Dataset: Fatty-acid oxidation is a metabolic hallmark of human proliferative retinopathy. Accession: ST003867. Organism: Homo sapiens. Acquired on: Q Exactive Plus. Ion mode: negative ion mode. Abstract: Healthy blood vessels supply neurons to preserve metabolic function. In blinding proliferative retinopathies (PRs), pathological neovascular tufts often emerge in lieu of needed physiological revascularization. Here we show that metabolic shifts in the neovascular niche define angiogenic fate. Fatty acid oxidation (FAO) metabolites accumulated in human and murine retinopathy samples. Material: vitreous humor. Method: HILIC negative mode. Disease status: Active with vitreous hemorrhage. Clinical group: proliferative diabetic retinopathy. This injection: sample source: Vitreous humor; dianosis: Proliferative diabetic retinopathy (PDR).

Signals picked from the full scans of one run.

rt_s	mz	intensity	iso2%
597	129.019	1.2e6	-
597	89.024	1.7e6	-
598	172.950	4.7e5	-
598	311.039	4.9e5	-
598	173.961	2.1e5	-
599	89.024	1.4e6	-
600	116.072	1.5e5	-
601	76.970	1.6e6	-
602	172.952	3.9e5	-
602	142.020	1.8e5	-
603	172.951	4.1e5	-
605	89.024	1.4e6	-
605	173.009	7.0e5	-
605	254.020	1.5e5	-
606	76.970	1.7e6	-
606	172.950	4.2e5	-
607	116.929	5.2e5	-
607	136.991	3.6e5	-
608	76.970	1.6e6	-
609	201.026	7.6e5	-
611	89.024	1.6e6	-
611	136.991	3.9e5	-
611	175.954	2.5e5	-
611	155.947	9.3e5	-
611	108.996	3.1e5	-
612	173.009	7.2e5	-
612	172.951	5.0e5	-
612	105.019	4.5e5	-
612	173.962	1.3e5	-
612	76.970	1.7e6	-
613	89.024	1.6e6	-
614	89.024	1.4e6	-
614	105.019	4.1e5	-
614	115.004	2.7e5	-
616	172.951	4.3e5	-
617	213.074	1.4e5	-
617	214.079	1.3e5	-
617	156.999	1.6e5	-
618	76.970	1.7e6	-
619	172.951	4.4e5	-
619	105.019	3.7e5	-
620	212.067	1.7e5	-
620	77.970	1.3e5	-
622	172.951	3.8e5	-
623	291.021	1.7e5	-
623	172.950	4.3e5	-
626	95.980	5.0e5	-
626	105.019	4.1e5	-
628	234.976	2.3e5	-
629	172.968	2.2e5	-
630	212.065	2.0e5	-
630	108.996	2.8e5	-
630	73.029	1.3e5	-
630	156.944	6.4e5	-
630	172.951	4.3e5	-
630	116.072	1.5e5	-
630	115.040	1.3e5	-
630	119.530	1.6e5	-
631	163.520	1.5e5	-
631	328.047	1.1e6	-
631	141.525	1.7e5	-
634	172.951	5.1e5	-
634	212.065	2.2e5	-
634	325.019	1.6e5	-
635	119.017	2.5e5	-
636	76.970	1.7e6	-
636	155.947	9.4e5	-
636	132.996	1.5e5	-
638	89.024	1.3e6	-
638	95.980	5.3e5	-
639	172.951	4.8e5	-
639	214.969	2.4e5	-
639	247.041	3.2e5	-
640	299.056	1.8e5	-
640	345.052	1.4e5	-
640	136.936	1.3e5	-
640	76.970	1.6e6	-
641	89.024	1.2e6	-
641	89.024	1.3e6	-
643	212.066	2.0e5	-
643	172.951	4.8e5	-
644	328.047	8.2e5	-
644	173.962	1.8e5	-
644	172.951	4.4e5	-
646	212.086	2.2e5	-
646	99.006	1.3e5	-
647	156.952	1.4e5	-
648	212.065	1.9e5	-
649	136.991	3.6e5	-
650	172.950	4.6e5	-
650	89.024	1.3e6	-
651	233.978	2.8e5	-
651	173.962	2.0e5	-
651	212.067	2.1e5	-
653	172.952	4.2e5	-
653	89.024	1.1e6	-
654	172.970	1.2e5	-
654	121.030	1.7e5	-
655	320.063	1.4e5	-
655	76.970	1.7e6	-
